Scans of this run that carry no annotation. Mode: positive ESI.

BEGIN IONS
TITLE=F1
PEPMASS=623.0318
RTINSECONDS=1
289.9441 7
291.9390 5
331.9521 10
333.9494 5
351.9603 10
353.9563 5
393.9705 23
395.9666 5
413.9756 13
415.9722 13
455.9887 20
457.9818 6
475.9928 19
477.9884 42
540.0054 100
541.0070 12
558.0156 32
623.0316 100
END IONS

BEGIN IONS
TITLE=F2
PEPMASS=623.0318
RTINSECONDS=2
269.9371 6
289.9431 10
291.9364 5
331.9537 10
351.9600 10
353.9573 6
393.9700 24
413.9749 16
415.9732 13
455.9880 21
457.9820 7
475.9942 23
477.9885 41
478.9851 5
540.0070 100
541.0076 10
558.0172 34
623.0322 88
END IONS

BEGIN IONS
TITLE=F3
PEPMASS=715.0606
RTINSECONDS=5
177.0436 31
179.0404 27
181.0396 10
181.9998 21
285.0487 13
288.0072 9
290.0024 15
336.0543 28
338.0478 77
340.0478 100
341.0071 46
341.0457 10
342.0471 28
343.0069 43
345.0027 26
393.0455 11
446.0526 9
448.0471 18
END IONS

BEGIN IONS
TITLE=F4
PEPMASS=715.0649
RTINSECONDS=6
177.0453 32
179.0394 36
181.0393 26
181.9973 21
183.9917 20
285.0458 22
287.0442 26
288.0139 11
289.0380 21
289.9989 13
336.0520 35
338.0497 61
340.0458 100
341.0090 39
342.0445 37
343.0046 41
345.0020 22
345.9739 9
END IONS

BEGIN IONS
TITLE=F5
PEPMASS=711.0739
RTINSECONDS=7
177.0406 53
179.0422 38
181.0390 18
182.0023 6
283.0498 25
285.0477 33
287.0434 14
287.9984 11
336.0529 37
338.0507 100
340.0463 45
341.0050 6
342.0414 11
343.0054 14
366.0337 8
442.0487 6
444.0407 7
622.0323 14
END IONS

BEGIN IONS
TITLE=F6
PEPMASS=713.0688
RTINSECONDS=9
177.0402 37
179.0402 73
181.0357 29
181.9971 26
183.9965 22
283.0478 24
285.0457 37
287.0428 23
288.0056 13
289.9994 22
336.0515 45
338.0499 100
340.0487 63
341.0094 32
342.0449 25
343.0074 44
344.0396 11
391.0589 10
END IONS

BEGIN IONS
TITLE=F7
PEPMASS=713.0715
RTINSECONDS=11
177.0430 69
179.0393 66
181.0374 14
182.0027 24
183.9925 11
283.0539 17
285.0428 28
287.0461 18
290.0020 33
336.0532 39
338.0471 100
339.0410 12
340.0459 89
341.0132 39
342.0388 40
343.0039 30
345.0072 12
448.0493 12
END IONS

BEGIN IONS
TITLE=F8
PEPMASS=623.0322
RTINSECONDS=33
287.9479 5
289.9418 6
291.9390 5
331.9527 9
351.9587 8
353.9564 5
393.9702 23
395.9646 5
413.9748 16
415.9709 13
455.9864 20
457.9829 7
475.9938 23
477.9888 39
540.0051 98
541.0088 12
558.0174 37
623.0308 100
END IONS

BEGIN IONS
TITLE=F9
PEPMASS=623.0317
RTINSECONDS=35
289.9430 6
291.9366 5
331.9529 10
333.9475 5
351.9583 7
353.9529 6
393.9705 19
413.9789 11
415.9725 15
455.9873 19
457.9832 5
475.9933 21
477.9884 39
540.0054 100
541.0090 12
558.0150 35
559.0222 5
623.0335 97
END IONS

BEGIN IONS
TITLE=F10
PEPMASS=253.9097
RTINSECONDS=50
110.0713 100
111.0744 7
112.0857 8
129.1020 21
156.0762 80
157.0797 6
162.1015 3
166.0623 4
176.1182 21
183.1494 16
195.1129 5
221.1400 10
231.1230 48
232.1253 7
235.1181 7
237.1336 3
238.1658 6
249.1343 13
END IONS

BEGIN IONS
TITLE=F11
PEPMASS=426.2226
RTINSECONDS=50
110.0714 49
156.0768 100
157.0809 7
168.1125 8
191.1268 7
207.1242 36
208.1258 7
211.1188 35
217.1070 7
228.1455 34
235.1185 84
236.1212 15
253.1290 69
254.1323 12
326.1738 7
348.1786 12
365.2038 31
426.2213 17
END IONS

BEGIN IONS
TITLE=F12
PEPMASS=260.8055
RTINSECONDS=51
110.0717 100
111.0753 11
112.0868 14
129.1022 26
147.1109 10
155.0910 9
156.0759 68
162.1030 20
166.0615 10
175.1195 21
191.0784 17
207.1230 29
217.1096 10
231.1246 8
232.1162 11
235.1177 40
249.1469 12
253.1312 12
END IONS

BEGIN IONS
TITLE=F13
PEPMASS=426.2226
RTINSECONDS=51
110.0719 58
156.0761 100
157.0810 10
166.0611 14
177.0606 8
191.0771 55
207.1239 30
211.1183 39
217.1063 9
228.1441 34
235.1175 76
236.1171 9
253.1286 72
254.1332 8
337.2085 11
348.1739 9
354.1641 11
365.2068 19
END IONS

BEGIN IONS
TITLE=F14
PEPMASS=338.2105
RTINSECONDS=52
100.0787 7
110.0717 17
112.0891 6
129.1028 12
156.0765 30
175.1176 16
177.0596 8
183.1476 12
187.0707 6
191.0757 100
192.0823 8
200.0403 11
205.0793 6
231.1221 23
254.1640 7
266.1575 6
284.1751 6
290.1248 6
END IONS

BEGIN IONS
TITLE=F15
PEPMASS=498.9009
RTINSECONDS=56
158.9640 100
159.9683 3
177.0579 4
191.0762 14
226.9515 82
227.9592 3
345.1461 3
363.1626 4
430.2003 11
431.2072 3
432.2537 3
END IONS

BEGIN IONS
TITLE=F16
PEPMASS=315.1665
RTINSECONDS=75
110.0698 6
112.0857 7
127.0860 24
129.1011 29
139.0848 5
141.0994 4
148.0588 5
155.0808 20
169.0940 6
175.1173 4
185.1015 3
186.1270 6
187.1070 100
188.1108 14
204.1364 6
226.1181 4
227.1033 6
244.1297 14
END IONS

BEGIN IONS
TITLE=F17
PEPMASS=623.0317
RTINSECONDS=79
289.9454 8
331.9560 11
351.9597 5
353.9579 5
373.9628 4
393.9723 20
413.9766 15
415.9720 18
455.9855 19
457.9787 5
475.9931 21
477.9881 38
478.9879 4
540.0056 93
541.0079 12
558.0160 32
559.0148 5
623.0322 100
END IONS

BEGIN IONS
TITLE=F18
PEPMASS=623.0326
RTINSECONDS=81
289.9415 6
290.9245 5
311.9450 5
331.9550 12
351.9629 8
353.9534 4
393.9704 20
395.9661 5
413.9761 14
415.9735 17
455.9875 18
457.9814 6
475.9948 19
477.9886 37
540.0065 100
541.0088 14
558.0175 30
623.0333 100
END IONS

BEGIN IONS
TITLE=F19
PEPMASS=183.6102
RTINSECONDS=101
110.0713 100
111.0749 7
116.0697 4
119.0488 5
123.0446 6
136.0751 10
156.0749 6
END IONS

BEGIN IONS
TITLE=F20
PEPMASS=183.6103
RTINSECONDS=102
110.0711 100
111.0750 7
116.0700 4
136.0761 3
156.0769 4
END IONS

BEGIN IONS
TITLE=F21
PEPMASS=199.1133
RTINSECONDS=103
110.0709 100
111.0748 5
136.0861 3
166.0632 6
178.1328 9
181.1086 8
197.0913 7
END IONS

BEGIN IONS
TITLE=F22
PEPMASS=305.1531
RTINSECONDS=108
136.0749 23
138.0649 4
155.1174 3
173.1286 5
185.0930 11
201.1248 8
202.1184 5
203.1020 9
209.1029 15
227.1135 100
228.1154 14
244.1388 74
245.1410 9
275.1490 4
END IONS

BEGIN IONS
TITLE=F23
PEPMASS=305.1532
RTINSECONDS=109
110.0709 4
115.0874 4
136.0755 23
138.0657 4
173.1276 10
185.0949 11
203.1027 11
209.1028 13
227.1135 100
228.1169 11
244.1401 64
245.1436 8
END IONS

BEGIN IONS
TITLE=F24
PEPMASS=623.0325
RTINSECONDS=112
289.9447 5
331.9538 11
351.9596 9
353.9540 4
373.9641 4
393.9712 24
413.9770 12
415.9720 8
455.9879 16
457.9831 5
475.9931 21
477.9882 35
478.9892 4
540.0063 92
541.0083 10
558.0150 29
559.0214 4
623.0326 100
END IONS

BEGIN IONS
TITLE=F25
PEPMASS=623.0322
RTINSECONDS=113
289.9437 7
331.9539 12
351.9597 7
353.9565 4
393.9699 22
395.9644 6
413.9749 14
415.9715 12
455.9865 18
457.9818 6
475.9931 22
477.9895 37
478.9890 5
540.0062 100
541.0081 12
558.0169 28
559.0203 4
623.0320 97
END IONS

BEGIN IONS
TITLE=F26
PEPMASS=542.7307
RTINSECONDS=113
143.0796 9
155.0816 16
159.0792 9
171.0763 19
187.0699 14
187.1078 100
188.1070 19
240.0977 15
242.1147 12
244.1280 33
258.1110 12
263.1096 12
285.1171 47
286.1173 11
357.1745 64
358.1775 15
417.1782 12
428.1738 10
END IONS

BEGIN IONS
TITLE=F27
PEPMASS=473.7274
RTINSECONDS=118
129.1016 34
143.1171 100
144.1223 9
159.0751 11
171.0785 11
171.1101 16
177.0861 27
186.1237 28
187.1095 38
215.0997 11
234.0853 13
288.1513 13
299.1700 33
300.1729 10
302.0963 13
384.2066 9
388.6736 25
414.1974 27
END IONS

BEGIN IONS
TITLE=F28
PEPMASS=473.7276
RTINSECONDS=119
129.1017 44
143.0805 12
143.1172 100
159.0728 14
171.0736 15
171.1142 10
177.0860 34
186.1216 41
187.1070 31
215.1038 12
227.0679 11
244.0909 11
299.1713 37
317.1793 9
388.6718 10
414.1939 18
430.1871 9
471.2197 11
END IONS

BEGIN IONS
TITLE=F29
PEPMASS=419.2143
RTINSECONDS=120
116.0910 13
129.1005 14
155.0799 26
159.0923 19
171.0793 18
172.1089 14
187.1076 100
188.1097 12
197.1025 65
199.1090 17
214.1313 27
226.1133 14
228.1330 15
244.1269 22
263.1070 33
268.1321 12
357.1860 15
384.1982 45
END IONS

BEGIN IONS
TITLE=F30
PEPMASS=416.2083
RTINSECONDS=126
127.0859 26
129.1015 47
155.0820 51
156.0779 22
157.0941 23
171.0770 30
187.1069 100
197.1020 45
203.1035 31
214.1264 27
228.1345 23
240.1336 29
242.1157 28
247.1105 85
268.1310 23
357.1747 29
384.1988 65
386.2071 20
END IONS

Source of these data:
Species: Staphylococcus aureus
Mass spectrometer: maXis
Preparation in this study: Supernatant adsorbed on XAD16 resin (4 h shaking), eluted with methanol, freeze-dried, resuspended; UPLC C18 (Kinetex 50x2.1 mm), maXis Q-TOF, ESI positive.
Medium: BHI liquid medium
Material: culture supernatant XAD16 extract
Method: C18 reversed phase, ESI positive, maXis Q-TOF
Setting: anaerobic culture
Treatment: monoculture
Strain: JE2
Study: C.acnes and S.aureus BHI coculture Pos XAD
